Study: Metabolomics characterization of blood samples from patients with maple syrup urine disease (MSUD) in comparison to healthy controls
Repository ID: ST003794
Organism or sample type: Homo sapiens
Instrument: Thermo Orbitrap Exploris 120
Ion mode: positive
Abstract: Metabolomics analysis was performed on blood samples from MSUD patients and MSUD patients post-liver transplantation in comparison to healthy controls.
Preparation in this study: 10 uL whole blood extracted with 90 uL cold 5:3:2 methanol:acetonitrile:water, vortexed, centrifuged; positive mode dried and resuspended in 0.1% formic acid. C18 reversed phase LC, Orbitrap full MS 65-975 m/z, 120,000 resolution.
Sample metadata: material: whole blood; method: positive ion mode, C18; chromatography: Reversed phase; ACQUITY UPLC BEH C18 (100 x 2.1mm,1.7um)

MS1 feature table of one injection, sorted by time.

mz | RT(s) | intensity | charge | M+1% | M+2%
308.2942 | 395 | 1.2e7 | 1 | 35 | -
752.5191 | 395 | 8.7e6 | 1 | 45 | -
734.5683 | 395 | 4.9e6 | - | - | -
480.3429 | 395 | 3.6e6 | - | - | -
798.5378 | 395 | 2.9e6 | - | - | -
678.5051 | 395 | 2.1e6 | - | - | -
788.6075 | 395 | 2.0e6 | - | - | -
458.3829 | 396 | 5.2e6 | - | - | -
85.1016 | 396 | 3.0e6 | - | - | -
706.5278 | 396 | 2.7e6 | - | - | -
86.0968 | 396 | 2.0e6 | - | - | -
518.3210 | 396 | 1.6e6 | - | - | -
133.1012 | 396 | 1.3e6 | - | - | -
379.2812 | 396 | 5.7e6 | - | - | -
465.3533 | 396 | 4.6e6 | 1 | 36 | -
291.2677 | 396 | 3.1e6 | - | - | -
425.2137 | 396 | 2.9e6 | - | - | -
565.3634 | 396 | 2.6e6 | - | - | -
441.3564 | 396 | 2.1e6 | - | - | -
544.3366 | 396 | 2.0e6 | - | - | -
166.0861 | 396 | 1.8e6 | - | - | -
127.1119 | 396 | 1.5e6 | - | - | -
453.3423 | 396 | 1.2e6 | - | - | -
270.2789 | 397 | 9.5e6 | - | - | -
466.3365 | 397 | 3.7e6 | - | - | -
251.1611 | 397 | 1.8e6 | - | - | -
756.5529 | 397 | 1.1e7 | 1 | 45 | 25
726.5027 | 397 | 3.3e6 | - | - | -
246.2294 | 397 | 2.2e6 | - | - | -
417.2444 | 397 | 1.7e6 | - | - | -
279.2513 | 397 | 1.5e6 | - | - | -
98.9845 | 397 | 1.4e6 | - | - | -
189.1636 | 397 | 1.2e6 | - | - | -
280.3481 | 397 | 9.4e5 | - | - | -
90.0553 | 397 | 8.8e5 | - | - | -
778.5339 | 397 | 2.8e6 | - | - | -
340.2589 | 397 | 2.2e6 | - | - | -
721.3558 | 397 | 2.0e6 | - | - | -
261.2206 | 397 | 1.5e6 | - | - | -
282.3659 | 398 | 1.2e7 | 1 | 19 | -
296.2944 | 398 | 9.4e6 | 1 | 18 | -
735.5713 | 398 | 2.2e6 | - | - | -
643.5257 | 398 | 1.9e6 | - | - | -
382.2030 | 398 | 1.9e6 | - | - | -
118.0864 | 398 | 1.3e6 | - | - | -
282.1966 | 398 | 5.6e6 | - | - | -
442.3210 | 398 | 3.0e6 | - | - | -
115.0948 | 398 | 1.9e6 | - | - | -
249.1847 | 398 | 1.8e6 | - | - | -
97.1015 | 398 | 1.6e6 | - | - | -
225.1956 | 398 | 1.5e6 | - | - | -
526.3127 | 398 | 1.5e6 | - | - | -
466.3296 | 399 | 5.8e6 | - | - | -
488.3103 | 399 | 2.0e6 | - | - | -
344.2614 | 399 | 2.0e6 | - | - | -
574.4008 | 399 | 1.7e6 | - | - | -
94.0655 | 399 | 1.7e6 | - | - | -
102.1099 | 399 | 1.6e6 | - | - | -
455.1647 | 399 | 1.3e6 | - | - | -
638.5704 | 399 | 1.2e6 | - | - | -
783.5694 | 399 | 4.0e6 | - | - | -
323.2941 | 399 | 1.7e6 | - | - | -
509.2783 | 399 | 1.4e6 | - | - | -
79.0758 | 399 | 1.4e6 | - | - | -
487.2959 | 399 | 1.3e6 | - | - | -
79.0421 | 399 | 8.9e5 | - | - | -
209.0806 | 400 | 1.2e7 | 1 | 12 | -
167.0337 | 400 | 3.9e6 | - | - | -
492.4037 | 400 | 2.8e6 | - | - | -
190.0496 | 400 | 2.7e6 | - | - | -
478.3897 | 400 | 2.0e6 | - | - | -
394.3457 | 400 | 1.3e6 | - | - | -
416.3102 | 400 | 1.2e6 | - | - | -
191.0700 | 400 | 5.6e6 | - | - | -
121.0285 | 400 | 4.4e6 | - | - | -
454.2916 | 400 | 3.5e6 | - | - | -
249.1569 | 400 | 1.9e6 | - | - | -
388.2872 | 400 | 1.1e6 | - | - | -
281.1645 | 400 | 1.1e6 | - | - | -
84.0873 | 400 | 8.5e5 | - | - | -
275.2725 | 401 | 1.1e7 | 1 | 18 | -
565.5659 | 401 | 7.4e6 | 1 | 58 | -
325.3208 | 401 | 3.7e6 | - | - | -
332.2918 | 401 | 3.1e6 | - | - | -
77.5764 | 401 | 1.9e6 | - | - | -
407.2758 | 401 | 1.3e6 | - | - | -
223.2053 | 401 | 1.2e6 | - | - | -
71.0727 | 401 | 9.4e5 | - | - | -
371.3148 | 401 | 1.1e7 | 1 | 30 | -
593.5969 | 401 | 9.3e6 | 1 | 44 | -
589.5659 | 401 | 4.8e6 | 1 | 45 | -
409.2704 | 401 | 4.5e6 | 1 | 29 | -
297.1012 | 401 | 3.2e6 | - | - | -
337.2340 | 401 | 2.7e6 | - | - | -
320.2553 | 401 | 2.4e6 | - | - | -
388.3415 | 401 | 2.2e6 | - | - | -
85.0782 | 401 | 1.7e6 | - | - | -
77.5777 | 401 | 1.4e6 | - | - | -
459.3073 | 401 | 1.2e6 | - | - | -
88.0970 | 401 | 1.1e6 | - | - | -
634.4513 | 401 | 1.1e6 | - | - | -
271.1875 | 401 | 9.5e5 | - | - | -
73.9485 | 401 | 8.2e5 | - | - | -
268.2631 | 402 | 3.2e6 | - | - | -
282.3706 | 402 | 2.8e6 | - | - | -
381.2970 | 402 | 2.4e6 | - | - | -
163.0724 | 402 | 2.3e6 | - | - | -
581.3986 | 402 | 1.5e6 | - | - | -
480.3422 | 402 | 1.4e6 | - | - | -
138.9064 | 402 | 1.0e6 | - | - | -
86.0605 | 402 | 1.0e6 | - | - | -
336.3253 | 402 | 3.3e6 | - | - | -
101.0600 | 402 | 1.8e6 | - | - | -
219.2105 | 402 | 1.1e6 | - | - | -
335.2189 | 402 | 1.1e6 | - | - | -
225.1958 | 402 | 9.2e5 | - | - | -
89.1158 | 403 | 8.0e6 | - | - | -
477.3911 | 403 | 2.6e6 | - | - | -
182.9850 | 403 | 2.2e6 | - | - | -
409.3282 | 403 | 1.1e6 | - | - | -
114.0665 | 403 | 8.2e5 | - | - | -
222.5155 | 403 | 7.8e5 | - | - | -
482.3597 | 403 | 1.4e6 | - | - | -
305.2641 | 403 | 1.0e6 | - | - | -
97.1015 | 403 | 8.8e5 | - | - | -
399.2703 | 403 | 8.7e5 | - | - | -
782.5668 | 404 | 6.8e6 | - | - | -
255.2507 | 404 | 2.1e6 | - | - | -
302.1437 | 404 | 1.7e6 | - | - | -
111.0204 | 404 | 1.1e6 | - | - | -
502.3768 | 404 | 1.0e6 | - | - | -
283.1942 | 404 | 9.9e5 | - | - | -
161.1324 | 404 | 8.9e5 | - | - | -
327.2139 | 404 | 8.2e5 | - | - | -
167.1066 | 404 | 8.1e5 | - | - | -
116.0708 | 404 | 2.0e6 | - | - | -
102.1198 | 404 | 1.2e6 | - | - | -
172.1331 | 404 | 1.2e6 | - | - | -
388.1830 | 404 | 1.2e6 | - | - | -
984.2751 | 404 | 1.0e6 | - | - | -
398.3259 | 404 | 9.0e5 | - | - | -
504.3415 | 404 | 8.4e5 | - | - | -
508.3744 | 404 | 7.9e5 | - | - | -
163.0388 | 404 | 2.4e6 | - | - | -
94.0455 | 404 | 2.3e6 | - | - | -
367.3353 | 404 | 2.1e6 | - | - | -
447.2916 | 404 | 1.7e6 | - | - | -
120.0809 | 404 | 1.3e6 | - | - | -
214.8358 | 404 | 1.2e6 | - | - | -
251.1612 | 404 | 1.2e6 | - | - | -
303.0577 | 404 | 9.1e5 | - | - | -
282.3650 | 405 | 3.1e6 | - | - | -
237.1455 | 405 | 2.5e6 | - | - | -
103.0950 | 405 | 1.6e6 | - | - | -
110.0203 | 405 | 1.4e6 | - | - | -
196.8650 | 405 | 1.2e6 | - | - | -
401.3406 | 405 | 7.1e6 | 1 | 29 | -
282.3075 | 405 | 1.4e6 | - | - | -
179.1038 | 405 | 1.0e6 | - | - | -
205.0971 | 405 | 9.2e5 | - | - | -
139.9879 | 405 | 8.7e5 | - | - | -
281.8421 | 405 | 8.4e5 | - | - | -
434.3387 | 406 | 1.0e6 | - | - | -
465.3706 | 406 | 8.9e5 | - | - | -
188.0704 | 406 | 1.8e6 | - | - | -
172.9562 | 406 | 1.8e6 | - | - | -
419.3139 | 406 | 1.7e6 | - | - | -
184.9854 | 406 | 1.4e6 | - | - | -
161.0959 | 406 | 9.9e5 | - | - | -
357.7714 | 406 | 9.1e5 | - | - | -
154.0417 | 407 | 7.1e6 | - | - | -
546.3519 | 407 | 3.4e6 | 1 | 39 | -
441.2969 | 407 | 2.7e6 | - | - | -
983.2756 | 407 | 1.8e6 | - | - | -
280.1621 | 407 | 1.0e6 | - | - | -
261.1098 | 407 | 8.4e5 | - | - | -
524.3701 | 407 | 3.9e6 | 1 | 31 | -
691.3955 | 407 | 3.8e6 | - | - | -
102.1467 | 407 | 2.9e6 | - | - | -
156.0387 | 407 | 2.7e6 | - | - | -
675.4220 | 407 | 2.2e6 | - | - | -
151.0351 | 407 | 2.1e6 | - | - | -
782.5076 | 407 | 1.3e6 | - | - | -
476.3276 | 407 | 9.6e5 | - | - | -
980.2778 | 408 | 4.1e6 | 1 | 75 | -
670.4665 | 408 | 3.3e6 | 1 | 33 | -
744.5525 | 408 | 3.1e6 | 1 | 63 | -
653.4399 | 408 | 2.8e6 | 1 | 45 | -
562.3255 | 408 | 1.4e6 | - | - | -
82.5376 | 408 | 8.1e5 | - | - | -
719.5400 | 408 | 8.1e5 | - | - | -
356.2635 | 408 | 1.2e7 | - | - | -
531.3919 | 408 | 2.5e6 | - | - | -
88.1277 | 408 | 1.1e6 | - | - | -
767.5376 | 408 | 9.9e5 | - | - | -
537.3504 | 409 | 9.3e5 | - | - | -
689.5579 | 409 | 8.7e5 | - | - | -
982.2772 | 409 | 3.0e6 | - | - | -
718.5368 | 409 | 2.0e6 | - | - | -
283.1509 | 409 | 1.1e6 | - | - | -
376.2392 | 409 | 1.0e6 | - | - | -
85.0783 | 409 | 9.8e5 | - | - | -
321.3145 | 410 | 4.6e6 | 1 | 31 | -
619.6120 | 410 | 3.4e6 | 1 | 51 | -
808.5836 | 410 | 3.3e6 | - | - | -
475.3244 | 410 | 2.9e6 | - | - | -
766.5339 | 410 | 2.1e6 | - | - | -
453.3425 | 410 | 1.8e6 | 1 | 47 | -
740.5185 | 410 | 1.6e6 | - | - | -
299.8132 | 410 | 1.3e6 | - | - | -
208.9182 | 410 | 1.0e6 | - | - | -
362.2403 | 410 | 3.4e6 | 1 | 29 | -
925.6540 | 410 | 9.0e5 | - | - | -
561.4225 | 410 | 8.1e5 | - | - | -
404.2058 | 411 | 1.8e6 | - | - | -
239.8577 | 411 | 1.5e6 | - | - | -
313.7900 | 411 | 1.2e6 | - | - | -
276.1225 | 411 | 1.1e6 | - | - | -
160.0863 | 411 | 8.8e5 | - | - | -
241.8547 | 411 | 1.0e6 | - | - | -
357.7718 | 411 | 8.5e5 | - | - | -
206.8937 | 411 | 8.4e5 | - | - | -
435.3436 | 412 | 8.3e6 | 1 | 31 | -
451.3174 | 412 | 1.3e6 | - | - | -
198.8620 | 412 | 1.1e6 | - | - | -
281.1377 | 412 | 1.0e6 | - | - | -
456.3231 | 412 | 9.7e5 | - | - | -
425.1352 | 412 | 8.1e6 | - | - | -
804.5506 | 412 | 2.0e6 | 1 | 64 | -
282.1915 | 412 | 2.0e6 | - | - | -
84.0670 | 412 | 1.9e6 | - | - | -
413.3616 | 412 | 1.5e6 | - | - | -
272.7941 | 412 | 1.1e6 | - | - | -
317.1144 | 412 | 8.9e5 | - | - | -
130.0651 | 412 | 8.8e5 | - | - | -
225.1456 | 412 | 8.6e5 | - | - | -
846.5392 | 412 | 8.4e5 | - | - | -
324.8352 | 412 | 8.4e5 | - | - | -
108.0810 | 412 | 8.1e5 | - | - | -
183.0803 | 412 | 8.1e5 | - | - | -
651.4280 | 412 | 8.0e5 | - | - | -
305.2637 | 412 | 7.8e5 | - | - | -
80.9483 | 412 | 1.3e7 | - | - | -
96.9221 | 412 | 1.2e7 | - | - | -
102.1089 | 412 | 3.1e6 | - | - | -
830.5651 | 412 | 1.7e6 | 1 | 61 | -
809.5856 | 412 | 1.4e6 | - | - | -
82.9454 | 413 | 5.4e6 | - | - | -
102.1312 | 413 | 2.6e6 | - | - | -
298.2219 | 413 | 2.0e6 | - | - | -
165.9253 | 413 | 1.6e6 | - | - | -
212.8387 | 413 | 1.3e6 | - | - | -
552.3218 | 413 | 1.1e6 | - | - | -
197.8731 | 413 | 8.6e5 | - | - | -
207.0986 | 413 | 8.3e5 | - | - | -
123.9408 | 413 | 4.6e6 | - | - | -
102.1244 | 413 | 2.7e6 | - | - | -
426.1388 | 413 | 2.1e6 | - | - | -
297.8162 | 413 | 1.4e6 | - | - | -
227.1750 | 413 | 1.2e6 | - | - | -
346.3310 | 413 | 1.1e6 | - | - | -
266.8765 | 413 | 9.3e5 | - | - | -
225.1958 | 413 | 8.1e5 | - | - | -
142.1589 | 414 | 2.0e6 | - | - | -
282.3635 | 414 | 1.4e6 | - | - | -
111.0204 | 414 | 1.0e6 | - | - | -
246.2423 | 414 | 8.6e5 | - | - | -
132.1019 | 414 | 2.8e6 | - | - | -
282.1974 | 414 | 9.3e5 | - | - | -
95.0858 | 415 | 9.3e6 | - | - | -
102.1467 | 415 | 2.8e6 | - | - | -
275.2772 | 415 | 2.1e6 | - | - | -
211.1934 | 415 | 2.0e6 | - | - | -
507.3171 | 415 | 8.2e6 | 1 | 43 | 35
157.1222 | 415 | 6.0e6 | - | - | -
97.0651 | 415 | 5.6e6 | - | - | -
534.3364 | 415 | 4.4e6 | - | - | -
167.1066 | 415 | 4.3e6 | - | - | -
149.0960 | 415 | 4.0e6 | - | - | -
93.0703 | 415 | 3.5e6 | - | - | -
131.0855 | 415 | 3.4e6 | - | - | -
523.2916 | 415 | 3.1e6 | - | - | -
253.2402 | 415 | 2.5e6 | - | - | -
378.1964 | 415 | 2.4e6 | - | - | -
111.1170 | 415 | 2.3e6 | - | - | -
97.1015 | 415 | 2.0e6 | - | - | -
227.1638 | 415 | 1.7e6 | - | - | -
95.0495 | 415 | 1.6e6 | - | - | -
475.2865 | 415 | 1.4e6 | - | - | -
451.8855 | 415 | 1.2e6 | - | - | -
365.1566 | 415 | 1.1e6 | - | - | -
112.5888 | 415 | 9.7e5 | - | - | -
609.3598 | 415 | 8.3e5 | - | - | -
203.1275 | 416 | 1.3e7 | 1 | 11 | -
118.0653 | 416 | 7.2e6 | 1 | 9 | -
528.4621 | 416 | 6.6e6 | 1 | 36 | -
436.2380 | 416 | 3.8e6 | - | - | -
83.0496 | 416 | 2.5e6 | - | - | -
112.3377 | 416 | 2.5e6 | - | - | -
525.2883 | 416 | 2.2e6 | - | - | -
112.3402 | 416 | 2.1e6 | - | - | -
357.2993 | 416 | 2.0e6 | - | - | -
524.2947 | 416 | 1.9e6 | - | - | -
316.3204 | 416 | 1.6e6 | - | - | -
362.3259 | 416 | 1.6e6 | - | - | -
450.1908 | 416 | 1.4e6 | - | - | -
493.2763 | 416 | 9.6e6 | - | - | -
287.2214 | 416 | 1.9e6 | - | - | -
79.0547 | 416 | 1.7e6 | - | - | -
708.6475 | 416 | 1.5e6 | - | - | -
387.2343 | 416 | 1.2e6 | - | - | -
289.2925 | 416 | 1.2e6 | - | - | -
481.2607 | 416 | 1.1e6 | - | - | -
551.3542 | 416 | 9.1e5 | - | - | -
80.1502 | 416 | 9.1e5 | - | - | -
81.0703 | 417 | 4.5e6 | - | - | -
487.3593 | 417 | 2.3e6 | - | - | -
433.3856 | 417 | 2.0e6 | - | - | -
191.1211 | 417 | 1.9e6 | - | - | -
458.4195 | 417 | 1.8e6 | - | - | -
742.5325 | 417 | 1.4e6 | - | - | -
88.1147 | 417 | 1.4e6 | - | - | -
267.2560 | 417 | 1.3e6 | - | - | -
230.2475 | 417 | 1.1e6 | - | - | -
301.1618 | 417 | 9.2e5 | - | - | -
703.5738 | 417 | 1.3e7 | 1 | 43 | -
725.5559 | 417 | 1.0e7 | 1 | 47 | -
394.3459 | 417 | 1.0e7 | 1 | 27 | -
304.2994 | 417 | 4.4e6 | - | - | -
550.3103 | 417 | 2.0e6 | - | - | -
855.4854 | 417 | 1.4e6 | - | - | -
282.3683 | 417 | 1.3e6 | - | - | -
783.5139 | 417 | 1.3e6 | - | - | -
299.1749 | 417 | 1.3e6 | - | - | -
276.1225 | 417 | 1.3e6 | - | - | -
342.2251 | 417 | 1.2e6 | - | - | -
251.1612 | 417 | 1.1e6 | - | - | -
810.5339 | 417 | 1.1e6 | - | - | -
495.2758 | 417 | 1.1e6 | - | - | -
384.2069 | 417 | 1.0e6 | - | - | -
319.3030 | 417 | 9.4e5 | - | - | -
172.1331 | 417 | 8.0e5 | - | - | -
796.5245 | 418 | 6.4e6 | 1 | 51 | 26
838.5081 | 418 | 2.3e6 | - | - | -
303.0566 | 418 | 1.4e6 | - | - | -
404.3634 | 418 | 1.3e6 | - | - | -
416.3106 | 418 | 9.8e5 | - | - | -
588.4310 | 418 | 1.9e6 | 1 | 35 | -
410.1651 | 418 | 1.9e6 | - | - | -
627.5313 | 418 | 1.8e6 | - | - | -
643.5042 | 418 | 1.6e6 | - | - | -
865.5273 | 418 | 1.5e6 | - | - | -
474.3526 | 418 | 1.3e6 | - | - | -
767.5410 | 418 | 1.2e6 | 2 | 83 | -
581.3983 | 418 | 1.2e6 | - | - | -
268.1929 | 418 | 1.1e6 | - | - | -
479.3323 | 418 | 1.0e6 | - | - | -
655.4894 | 418 | 9.9e5 | - | - | -
374.3621 | 418 | 8.9e5 | - | - | -
400.3412 | 419 | 4.0e6 | 1 | 28 | -
551.3185 | 419 | 3.9e6 | - | - | -
741.5289 | 419 | 3.6e6 | - | - | -
357.2675 | 419 | 2.8e6 | - | - | -
302.3049 | 419 | 2.7e6 | - | - | -
323.2939 | 419 | 2.1e6 | - | - | -
346.3310 | 419 | 1.7e6 | - | - | -
537.3503 | 419 | 1.6e6 | - | - | -
398.3259 | 419 | 1.6e6 | - | - | -
217.1045 | 419 | 1.5e6 | - | - | -
881.5013 | 419 | 9.2e5 | - | - | -
279.0930 | 419 | 8.2e5 | - | - | -
454.1699 | 419 | 5.7e6 | - | - | -
479.3093 | 419 | 3.6e6 | - | - | -
502.3153 | 419 | 3.1e6 | - | - | -
184.0732 | 419 | 1.9e6 | - | - | -
457.2761 | 419 | 1.3e6 | - | - | -
209.0806 | 419 | 1.3e6 | - | - | -
248.2452 | 419 | 1.0e6 | - | - | -
295.1873 | 419 | 9.1e5 | - | - | -
84.0670 | 419 | 1.4e6 | - | - | -
282.1905 | 419 | 1.4e6 | - | - | -
727.5622 | 419 | 1.4e6 | - | - | -
88.0972 | 419 | 1.0e6 | - | - | -
622.5758 | 419 | 8.6e5 | - | - | -
544.3366 | 419 | 8.2e5 | - | - | -
122.1258 | 419 | 7.9e5 | - | - | -
332.3305 | 420 | 3.1e6 | - | - | -
458.3829 | 420 | 8.2e5 | - | - | -
341.2215 | 420 | 3.8e6 | - | - | -
233.1315 | 420 | 2.6e6 | - | - | -
463.3750 | 420 | 2.4e6 | 1 | 40 | -
329.1659 | 420 | 2.2e6 | - | - | -
349.1826 | 420 | 1.9e6 | - | - | -
103.1250 | 420 | 1.8e6 | - | - | -
372.3099 | 420 | 1.3e6 | - | - | -
449.5341 | 421 | 1.8e6 | - | - | -
516.2945 | 421 | 1.7e6 | - | - | -
609.3600 | 421 | 1.2e6 | - | - | -
516.3305 | 421 | 1.1e6 | - | - | -
591.5813 | 421 | 9.2e5 | - | - | -
